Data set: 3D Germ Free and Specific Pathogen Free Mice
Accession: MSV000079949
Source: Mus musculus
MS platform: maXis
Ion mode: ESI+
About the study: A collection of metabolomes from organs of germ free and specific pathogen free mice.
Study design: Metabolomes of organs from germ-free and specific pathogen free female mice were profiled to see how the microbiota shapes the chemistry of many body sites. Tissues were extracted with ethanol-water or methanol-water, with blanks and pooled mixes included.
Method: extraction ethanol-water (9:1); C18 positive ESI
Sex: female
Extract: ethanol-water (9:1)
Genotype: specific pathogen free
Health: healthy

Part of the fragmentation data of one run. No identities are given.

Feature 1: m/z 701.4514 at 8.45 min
373.2108 : 100.0 | 184.0742 : 65.5 | 374.2155 : 39.6 | 373.2766 : 24.1
699.4470 : 17.0 | 448.2152 : 16.1 | 125.0006 : 15.9 | 107.0515 : 15.5
99.1172 : 15.2 | 325.2898 : 15.2 | 517.3852 : 15.0 | 448.1269 : 14.6
294.2423 : 13.2 | 386.1814 : 12.7 | 495.2257 : 12.7 | 415.2123 : 12.5
345.2186 : 12.3 | 341.3095 : 12.0 | 374.7243 : 11.8 | 643.4244 : 11.1
184.1057 : 10.9 | 233.0735 : 10.9

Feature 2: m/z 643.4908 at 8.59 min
333.2399 : 100.0 | 334.2446 : 22.9 | 184.0724 : 14.1 | 109.0682 : 7.8
183.0365 : 5.7 | 298.8427 : 5.6 | 115.0778 : 5.3 | 405.2754 : 5.1
103.0743 : 5.0 | 227.1302 : 4.7 | 397.2519 : 4.6 | 599.2571 : 4.6
149.0248 : 4.5 | 183.2135 : 4.5 | 142.9510 : 4.4 | 240.1302 : 4.4
449.0401 : 4.2 | 117.9574 : 4.1 | 145.1052 : 4.1 | 268.8687 : 4.1
305.2095 : 4.1

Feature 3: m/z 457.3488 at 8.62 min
457.3488 : 100.0 | 174.1400 : 13.0 | 135.0051 : 12.4 | 147.1186 : 12.4
273.8786 : 12.4 | 209.1311 : 12.2 | 118.0782 : 11.8 | 134.1081 : 11.2
387.3614 : 11.0 | 327.2281 : 10.4 | 121.0997 : 10.2 | 124.9959 : 9.8
401.2791 : 9.6 | 337.2170 : 9.4 | 399.2111 : 9.3 | 443.1158 : 9.3
241.7777 : 9.1 | 171.0298 : 8.5 | 216.0258 : 8.5 | 183.9837 : 7.3
315.1516 : 7.3 | 175.0330 : 7.1

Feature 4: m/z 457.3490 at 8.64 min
457.3488 : 100.0 | 184.0677 : 14.7 | 436.4095 : 14.2 | 109.1015 : 14.0
121.1000 : 14.0 | 148.1212 : 13.1 | 320.2543 : 13.1 | 344.1964 : 12.4
148.0438 : 11.3 | 319.1951 : 11.3 | 313.2671 : 10.4 | 357.1425 : 9.8
397.1730 : 9.8 | 337.2706 : 9.6 | 455.3007 : 8.0 | 318.2866 : 7.8
399.3430 : 7.8 | 271.0115 : 7.6 | 365.1661 : 7.6 | 287.0344 : 6.9
343.2124 : 6.4 | 451.4744 : 6.4

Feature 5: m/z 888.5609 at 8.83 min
184.0726 : 100.0 | 888.5644 : 21.8 | 746.4473 : 20.8 | 283.1771 : 17.1
375.2892 : 15.4 | 491.3719 : 15.0 | 124.9469 : 13.1 | 250.2453 : 12.9
316.2322 : 12.9 | 506.3606 : 12.9 | 866.8619 : 12.9 | 884.5975 : 12.9
693.0427 : 12.7 | 372.1804 : 12.5 | 465.3089 : 12.3 | 104.1080 : 11.6
553.2365 : 11.4 | 652.3634 : 11.4 | 341.3359 : 11.2 | 437.3224 : 11.2
487.3422 : 11.2 | 533.3738 : 11.2

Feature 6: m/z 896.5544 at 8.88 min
184.0717 : 100.0 | 185.0747 : 21.3 | 301.2253 : 17.4 | 523.4680 : 17.2
487.2375 : 15.8 | 894.5508 : 15.8 | 736.4142 : 15.6 | 850.5207 : 14.4
875.4976 : 14.4 | 657.6450 : 14.2 | 893.2338 : 14.2 | 311.2960 : 13.5
694.4101 : 13.5 | 892.5291 : 13.3 | 131.0481 : 12.8 | 878.5725 : 12.8
894.6661 : 12.6 | 347.1155 : 12.4 | 732.4063 : 12.4 | 263.0465 : 12.1
407.6758 : 12.1 | 197.0755 : 11.9

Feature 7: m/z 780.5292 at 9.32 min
184.0732 : 100.0 | 146.9796 : 11.3 | 303.8600 : 11.1 | 130.8911 : 9.6
597.4898 : 9.6 | 185.0765 : 9.2 | 420.3230 : 8.9 | 123.1207 : 8.8
117.0932 : 8.7 | 420.3556 : 8.5 | 764.5231 : 8.3 | 203.8071 : 8.1
251.1363 : 8.1 | 778.5569 : 8.1 | 591.3416 : 8.0 | 298.2004 : 7.9
780.5190 : 7.9 | 104.1126 : 7.6 | 105.8925 : 7.6 | 391.2838 : 7.6
777.6660 : 7.5 | 623.4888 : 7.3

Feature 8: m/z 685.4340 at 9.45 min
685.4333 : 100.0 | 123.0581 : 20.6 | 235.1750 : 19.7 | 87.0802 : 17.8
299.2585 : 17.8 | 486.3340 : 17.2 | 99.0419 : 16.7 | 495.3887 : 16.4
255.1561 : 16.1 | 437.7844 : 16.1 | 273.1851 : 15.3 | 447.2851 : 15.3
284.8055 : 15.0 | 557.9507 : 14.7 | 180.8694 : 14.4 | 371.1537 : 13.9
373.2361 : 13.9 | 399.1676 : 13.9 | 135.0906 : 13.6 | 150.0554 : 13.6
604.8072 : 13.6 | 234.9098 : 13.3

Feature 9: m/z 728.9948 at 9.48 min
685.4311 : 100.0 | 686.4353 : 58.2 | 728.9953 : 55.9 | 184.0727 : 52.9
687.4435 : 25.9 | 157.1078 : 22.6 | 339.2849 : 19.4 | 727.4548 : 19.2
215.1590 : 17.8 | 505.3309 : 17.6 | 603.5562 : 17.6 | 115.0692 : 17.1
215.1397 : 16.9 | 274.1913 : 15.7 | 186.1254 : 15.0 | 563.5992 : 15.0
240.8328 : 14.8 | 411.1951 : 14.6 | 354.2513 : 14.1 | 371.2364 : 13.4
273.1883 : 13.2 | 135.0975 : 12.7

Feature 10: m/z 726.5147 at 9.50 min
685.4330 : 100.0 | 686.4384 : 66.0 | 687.4412 : 27.1 | 117.0908 : 18.6
253.8052 : 13.5 | 317.0708 : 12.8 | 274.1847 : 12.2 | 133.9470 : 12.1
213.1169 : 11.7 | 302.2032 : 11.7 | 304.2134 : 11.7 | 442.3588 : 11.5
252.1800 : 11.3 | 200.1205 : 11.0 | 447.3274 : 10.8 | 164.0064 : 10.6
412.2317 : 10.6 | 624.4153 : 10.6 | 175.1368 : 10.5 | 188.1131 : 10.5
288.1834 : 10.5 | 101.0580 : 10.1

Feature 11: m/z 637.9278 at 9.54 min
203.1284 : 100.0 | 87.0443 : 97.6 | 117.0898 : 56.9 | 316.2072 : 55.3
200.1266 : 52.1 | 201.1328 : 52.1 | 154.0850 : 51.2 | 198.1034 : 51.2
300.9902 : 50.4 | 475.2776 : 50.4 | 331.1951 : 49.6 | 313.7237 : 48.0
146.0859 : 47.1 | 284.8117 : 46.3 | 342.1920 : 45.5 | 343.2039 : 45.5
439.3073 : 45.5 | 313.2696 : 44.7 | 319.2031 : 44.7 | 419.2511 : 44.7
635.4377 : 44.7 | 238.9698 : 43.9

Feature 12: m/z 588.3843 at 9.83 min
588.3862 : 100.0 | 87.0450 : 35.2 | 97.0676 : 31.3 | 291.8294 : 30.1
139.0938 : 28.8 | 422.2242 : 28.8 | 244.8382 : 28.4 | 200.1205 : 27.5
177.1222 : 26.3 | 206.1322 : 23.7 | 401.8888 : 23.7 | 282.8430 : 23.3
111.0451 : 22.0 | 440.3628 : 21.6 | 284.8188 : 20.8 | 320.1294 : 20.3
585.5262 : 19.9 | 480.3424 : 19.1 | 141.9568 : 18.6 | 187.1112 : 18.6
206.0609 : 18.2 | 404.7311 : 18.2

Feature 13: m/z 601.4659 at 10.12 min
601.4653 : 100.0 | 285.8163 : 23.6 | 213.0678 : 16.0 | 377.2834 : 15.8
262.9660 : 15.5 | 571.1472 : 15.3 | 133.0835 : 14.5 | 163.9531 : 14.5
271.2439 : 14.0 | 275.9190 : 14.0 | 598.8970 : 13.5 | 351.2499 : 13.0
184.9017 : 12.8 | 411.3043 : 12.8 | 158.9647 : 12.3 | 369.7383 : 12.1
509.2847 : 12.1 | 219.0576 : 11.8 | 253.1376 : 11.8 | 555.0436 : 11.8
539.4103 : 11.6 | 190.9006 : 11.3

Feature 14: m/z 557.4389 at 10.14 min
557.4382 : 100.0 | 438.1755 : 10.4 | 511.0670 : 8.9 | 443.3463 : 8.8
489.9838 : 8.6 | 247.1297 : 8.5 | 190.9072 : 8.3 | 162.0496 : 8.1
331.0076 : 8.1 | 308.9192 : 8.0 | 555.4149 : 7.8 | 184.8909 : 7.5
441.2560 : 7.5 | 158.9646 : 7.2 | 284.8128 : 7.2 | 329.2487 : 7.2
140.0661 : 7.0 | 311.2960 : 7.0 | 532.4017 : 7.0 | 380.9836 : 6.9
174.9096 : 6.5 | 513.3795 : 6.5

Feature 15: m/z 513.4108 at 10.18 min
513.4113 : 100.0 | 271.1384 : 14.3 | 157.1301 : 13.9 | 184.8885 : 13.9
135.0882 : 13.4 | 243.1426 : 12.8 | 375.1468 : 12.6 | 270.2358 : 11.3
280.8752 : 11.1 | 363.7887 : 11.1 | 424.7969 : 11.1 | 316.7945 : 10.9
309.1319 : 10.7 | 345.2547 : 10.7 | 509.9346 : 10.7 | 329.2050 : 10.5
469.9644 : 10.3 | 178.9415 : 10.1 | 343.2115 : 10.1 | 428.2783 : 10.1
469.3186 : 9.7 | 334.8009 : 9.5

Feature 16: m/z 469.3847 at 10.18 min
469.3816 : 100.0 | 387.9718 : 14.0 | 466.4275 : 13.6 | 449.3893 : 13.2
330.2411 : 12.2 | 233.1155 : 11.0 | 153.0899 : 10.8 | 299.1999 : 10.2
425.3298 : 10.0 | 169.1114 : 9.8 | 184.8877 : 9.8 | 168.8969 : 9.2
466.3602 : 8.8 | 467.3137 : 8.6 | 201.0466 : 8.4 | 187.1301 : 8.1
415.3087 : 7.9 | 160.9682 : 7.5 | 185.8949 : 7.5 | 301.0595 : 7.5
427.2629 : 7.5 | 283.1672 : 7.3

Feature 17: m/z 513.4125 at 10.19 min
513.4077 : 100.0 | 90.9831 : 12.3 | 471.7891 : 10.2 | 163.0785 : 9.2
184.9772 : 9.1 | 282.9197 : 8.9 | 97.0636 : 8.8 | 408.7888 : 8.6
334.8071 : 8.5 | 283.2644 : 7.8 | 426.7887 : 7.4 | 510.4062 : 7.3
111.0785 : 7.0 | 345.1292 : 6.7 | 319.0666 : 6.6 | 366.8043 : 6.6
435.6862 : 6.6 | 242.8514 : 6.4 | 268.8423 : 6.4 | 373.2082 : 6.4
473.2929 : 6.4 | 273.7963 : 6.1

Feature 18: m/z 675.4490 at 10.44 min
675.4452 : 100.0 | 206.1399 : 76.6 | 157.1220 : 74.8 | 264.1856 : 61.7
177.1194 : 46.8 | 122.9817 : 43.4 | 186.1172 : 39.4 | 200.1148 : 39.4
274.8763 : 39.4 | 673.5038 : 39.4 | 86.8688 : 36.6 | 216.9236 : 36.0
390.0223 : 36.0 | 234.1776 : 35.4 | 379.0225 : 35.4 | 251.1298 : 34.9
614.0373 : 34.9 | 498.6989 : 34.3 | 408.7438 : 33.7 | 585.7615 : 33.7
385.2125 : 33.2 | 440.9508 : 33.2

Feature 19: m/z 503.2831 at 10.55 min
503.2822 : 100.0 | 457.2834 : 21.3 | 501.3222 : 15.1 | 252.8724 : 14.1
346.1613 : 13.9 | 220.9508 : 13.4 | 275.1275 : 13.4 | 150.0630 : 12.7
148.9789 : 12.5 | 401.2482 : 12.5 | 107.9647 : 11.8 | 457.3434 : 11.6
260.8464 : 11.3 | 399.2233 : 11.3 | 257.9458 : 10.9 | 236.1245 : 10.7
360.7204 : 10.4 | 358.8234 : 9.7 | 458.2868 : 9.7 | 379.0854 : 9.5
500.7844 : 9.3 | 140.9853 : 8.8

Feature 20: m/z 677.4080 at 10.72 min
677.4036 : 100.0 | 216.9239 : 28.5 | 675.4421 : 23.3 | 175.1305 : 16.9
286.8658 : 16.9 | 255.1467 : 15.5 | 326.9588 : 15.5 | 674.4980 : 15.1
264.8454 : 14.2 | 658.5071 : 13.7 | 284.8137 : 13.2 | 362.2278 : 13.0
409.2549 : 13.0 | 107.9645 : 12.8 | 513.2401 : 12.8 | 282.8198 : 12.6
662.3180 : 12.1 | 184.8882 : 11.4 | 302.8215 : 11.4 | 493.4486 : 11.2
510.3305 : 11.2 | 652.9739 : 11.0

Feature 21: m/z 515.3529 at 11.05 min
515.3520 : 100.0 | 97.0636 : 15.0 | 283.0901 : 13.9 | 321.1292 : 13.9
162.0570 : 13.2 | 336.7934 : 13.2 | 469.3048 : 13.0 | 455.3461 : 12.8
208.8952 : 12.4 | 159.9760 : 12.1 | 186.9913 : 11.9 | 139.0678 : 11.7
283.2635 : 11.3 | 98.9233 : 11.0 | 188.0584 : 10.8 | 205.0346 : 10.8
303.1601 : 10.6 | 463.2187 : 10.6 | 181.9481 : 10.4 | 305.2194 : 10.4
327.2422 : 10.2 | 362.9501 : 10.2

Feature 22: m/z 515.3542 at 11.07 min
515.3533 : 100.0 | 256.2633 : 22.4 | 441.8235 : 18.4 | 257.2654 : 17.5
473.2581 : 15.0 | 356.9763 : 14.8 | 312.7142 : 14.6 | 480.6818 : 14.4
81.0698 : 14.2 | 513.4104 : 14.2 | 82.9437 : 13.3 | 309.8104 : 13.0
345.1624 : 12.2 | 377.1979 : 12.2 | 158.9619 : 11.5 | 252.8748 : 11.5
469.4000 : 11.3 | 344.7710 : 11.1 | 369.1913 : 11.1 | 468.4358 : 10.8
284.2653 : 10.6 | 310.0308 : 10.6

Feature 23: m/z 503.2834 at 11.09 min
503.2826 : 100.0 | 458.2783 : 21.7 | 457.2704 : 20.6 | 230.1062 : 15.1
501.4178 : 15.1 | 163.0003 : 12.3 | 270.9790 : 12.3 | 389.2584 : 12.1
126.0274 : 11.7 | 132.0881 : 11.7 | 184.8886 : 11.5 | 334.8967 : 11.1
395.8434 : 11.1 | 168.0744 : 10.9 | 233.0222 : 10.9 | 501.3368 : 10.0
399.2401 : 9.8 | 218.2144 : 9.6 | 416.8062 : 9.4 | 312.9262 : 9.1
134.0187 : 8.9 | 329.1593 : 8.9

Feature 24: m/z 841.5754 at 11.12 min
200.1259 : 100.0 | 203.1280 : 87.6 | 87.0445 : 86.0 | 229.1414 : 73.6
244.1704 : 68.2 | 316.2084 : 64.4 | 319.1740 : 54.2 | 56.9108 : 53.5
145.0791 : 50.4 | 279.8960 : 50.4 | 560.3632 : 50.4 | 319.2129 : 49.6
287.1848 : 48.1 | 393.1742 : 47.3 | 457.2754 : 47.3 | 201.1205 : 45.7
258.1612 : 45.7 | 694.4427 : 45.7 | 157.1206 : 45.0 | 504.0236 : 45.0
645.0697 : 42.6 | 581.1008 : 41.9

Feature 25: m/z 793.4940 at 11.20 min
793.4946 : 100.0 | 243.1494 : 20.7 | 229.1541 : 17.9 | 420.9187 : 16.6
276.8776 : 16.3 | 232.8945 : 16.0 | 284.2693 : 15.5 | 595.0848 : 15.5
696.8278 : 15.5 | 261.1738 : 15.2 | 330.8453 : 14.9 | 218.9166 : 14.7
245.9471 : 14.7 | 791.5089 : 14.7 | 539.3554 : 14.1 | 284.8193 : 13.9
622.4905 : 13.9 | 190.8977 : 13.3 | 344.7796 : 13.3 | 560.8381 : 13.3
189.9939 : 13.0 | 659.0127 : 13.0

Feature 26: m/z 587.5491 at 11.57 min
587.5457 : 100.0 | 226.9544 : 17.6 | 359.2152 : 14.8 | 269.9684 : 14.0
175.0306 : 13.8 | 489.2980 : 13.8 | 578.9412 : 13.8 | 90.9738 : 12.9
196.0195 : 11.9 | 398.9258 : 11.9 | 525.0159 : 11.4 | 232.9612 : 10.8
324.9026 : 10.8 | 311.2928 : 10.6 | 582.6395 : 10.6 | 389.0039 : 10.2
488.3179 : 10.2 | 256.8038 : 10.0 | 281.9347 : 9.7 | 565.8958 : 9.7
312.8379 : 9.3 | 323.1564 : 9.3

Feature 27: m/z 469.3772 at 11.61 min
287.1667 : 100.0 | 133.0858 : 95.7 | 80.9519 : 82.8 | 104.9720 : 72.0
326.8150 : 67.7 | 425.2935 : 66.7 | 218.9252 : 59.1 | 231.2470 : 57.0
104.0535 : 52.7 | 157.0407 : 52.7 | 317.1241 : 52.7 | 216.9268 : 51.6
140.9615 : 49.5 | 398.9693 : 49.5 | 104.9964 : 48.4 | 285.1546 : 48.4
162.0522 : 46.2 | 162.9924 : 45.2 | 423.4835 : 44.1 | 423.6758 : 43.0
333.9437 : 41.9 | 166.9832 : 40.9

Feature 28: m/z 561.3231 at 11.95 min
559.5120 : 100.0 | 561.3234 : 71.0 | 559.3776 : 67.3 | 114.0898 : 22.1
226.9880 : 18.4 | 226.9491 : 18.2 | 336.8102 : 15.9 | 503.2971 : 15.9
119.0841 : 15.4 | 162.9932 : 14.5 | 411.2937 : 14.5 | 360.4119 : 14.3
242.0885 : 13.8 | 303.0653 : 13.6 | 303.9588 : 13.6 | 299.0746 : 13.3
332.9942 : 13.3 | 507.3276 : 12.9 | 162.0487 : 12.6 | 355.1479 : 12.0
191.2000 : 11.5 | 513.3405 : 11.5

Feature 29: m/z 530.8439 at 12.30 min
226.9504 : 100.0 | 135.0033 : 31.9 | 158.9657 : 31.6 | 406.7866 : 25.0
90.9778 : 23.9 | 158.9977 : 18.3 | 205.1153 : 14.7 | 265.2669 : 14.0
291.2296 : 13.5 | 122.9645 : 13.3 | 307.1165 : 13.3 | 158.0191 : 13.1
464.3252 : 13.1 | 212.0569 : 12.6 | 385.3545 : 12.6 | 298.9879 : 12.4
162.9954 : 12.2 | 329.0003 : 12.2 | 268.9625 : 11.9 | 342.9847 : 11.9
472.9878 : 11.9 | 530.8484 : 11.9

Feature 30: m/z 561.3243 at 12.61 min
559.5192 : 100.0 | 561.3223 : 84.2 | 559.3815 : 34.4 | 515.3177 : 30.1
390.1485 : 15.4 | 516.3129 : 14.5 | 286.9871 : 12.6 | 382.0904 : 12.5
379.2088 : 12.3 | 252.2813 : 12.1 | 90.9738 : 11.9 | 536.8835 : 11.9
332.8694 : 11.7 | 517.3646 : 11.5 | 176.0644 : 11.2 | 218.9231 : 10.6
267.9211 : 10.6 | 357.2286 : 10.6 | 425.1952 : 10.6 | 324.9419 : 10.4
131.0049 : 10.0 | 289.1396 : 10.0

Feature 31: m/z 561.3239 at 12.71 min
561.3266 : 100.0 | 559.5166 : 66.1 | 559.3778 : 56.4 | 226.9513 : 25.0
135.0054 : 20.2 | 140.0451 : 14.7 | 516.3196 : 14.3 | 108.9832 : 13.9
515.3256 : 13.5 | 327.0815 : 13.0 | 331.8478 : 12.4 | 502.3603 : 12.0
202.8749 : 11.8 | 309.3181 : 11.8 | 558.5999 : 11.6 | 121.0016 : 11.4
90.9796 : 11.2 | 326.3987 : 11.2 | 365.9720 : 11.2 | 559.4589 : 10.9
233.0099 : 10.7 | 443.2215 : 10.5

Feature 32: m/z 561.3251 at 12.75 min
561.3284 : 100.0 | 559.3802 : 87.0 | 559.5160 : 83.8 | 515.3136 : 44.0
226.9513 : 26.6 | 200.8669 : 22.2 | 526.7305 : 21.5 | 282.2789 : 21.2
107.9647 : 20.3 | 503.2831 : 19.9 | 216.9243 : 19.3 | 558.9149 : 19.0
206.8897 : 18.7 | 284.2863 : 18.7 | 227.0407 : 18.4 | 141.0444 : 18.0
333.1165 : 18.0 | 163.0003 : 17.1 | 457.2935 : 17.1 | 273.1857 : 16.8
299.1492 : 16.5 | 423.2510 : 16.5

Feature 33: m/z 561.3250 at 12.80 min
559.5144 : 100.0 | 559.3818 : 41.6 | 561.3279 : 39.4 | 515.3202 : 19.6
107.9669 : 14.1 | 326.9958 : 14.1 | 120.9845 : 11.7 | 234.9077 : 11.7
513.3347 : 11.5 | 298.0264 : 11.3 | 270.9827 : 10.7 | 160.0271 : 10.5
374.3867 : 10.5 | 190.9683 : 10.3 | 310.3159 : 10.3 | 334.8608 : 9.9
399.9837 : 9.9 | 342.1571 : 9.7 | 557.4083 : 9.7 | 134.0189 : 9.5
558.2205 : 9.5 | 357.1470 : 9.3

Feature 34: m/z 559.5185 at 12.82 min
559.5176 : 100.0 | 216.9191 : 56.0 | 158.9643 : 50.0 | 90.9766 : 30.1
226.9510 : 29.5 | 162.9969 : 28.3 | 515.3159 : 20.8 | 557.4442 : 20.8
174.9339 : 19.6 | 147.9982 : 19.3 | 354.0621 : 19.3 | 284.8146 : 18.7
536.8669 : 18.4 | 357.8575 : 17.8 | 513.3140 : 16.9 | 286.9914 : 16.6
519.3350 : 16.3 | 430.2328 : 16.0 | 371.1553 : 15.1 | 252.8667 : 14.8
333.0006 : 14.8 | 184.1194 : 14.5

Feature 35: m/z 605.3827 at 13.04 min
537.3975 : 100.0 | 603.4122 : 64.3 | 196.9949 : 15.2 | 559.3424 : 14.3
498.2785 : 11.8 | 534.3307 : 11.3 | 497.0102 : 10.7 | 535.4157 : 10.3
538.3976 : 10.3 | 602.4738 : 10.3 | 530.3726 : 10.1 | 536.1611 : 9.9
605.3855 : 9.9 | 501.3939 : 9.4 | 404.1442 : 9.0 | 539.3965 : 9.0
537.0406 : 8.6 | 532.2558 : 8.1 | 457.0670 : 7.7 | 493.4580 : 7.7
539.2540 : 7.5 | 463.2800 : 6.9

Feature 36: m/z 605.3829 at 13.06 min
537.3940 : 100.0 | 603.4062 : 57.7 | 538.3951 : 26.3 | 539.3973 : 24.9
536.5096 : 14.5 | 90.9736 : 13.0 | 411.9208 : 12.8 | 605.3860 : 12.3
538.6989 : 11.6 | 602.6284 : 11.1 | 175.0303 : 10.9 | 302.9698 : 10.9
379.2082 : 10.9 | 540.3980 : 10.9 | 602.3942 : 10.9 | 456.4498 : 10.6
538.4844 : 10.6 | 602.5471 : 10.6 | 587.4513 : 10.4 | 387.2751 : 10.1
573.4147 : 9.4 | 105.0900 : 8.9

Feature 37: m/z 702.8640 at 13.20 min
226.9518 : 100.0 | 362.9273 : 18.9 | 158.9633 : 16.1 | 430.9169 : 10.0
227.9535 : 7.2 | 90.9781 : 7.0 | 294.9367 : 6.4 | 115.0588 : 4.6
140.0663 : 4.2
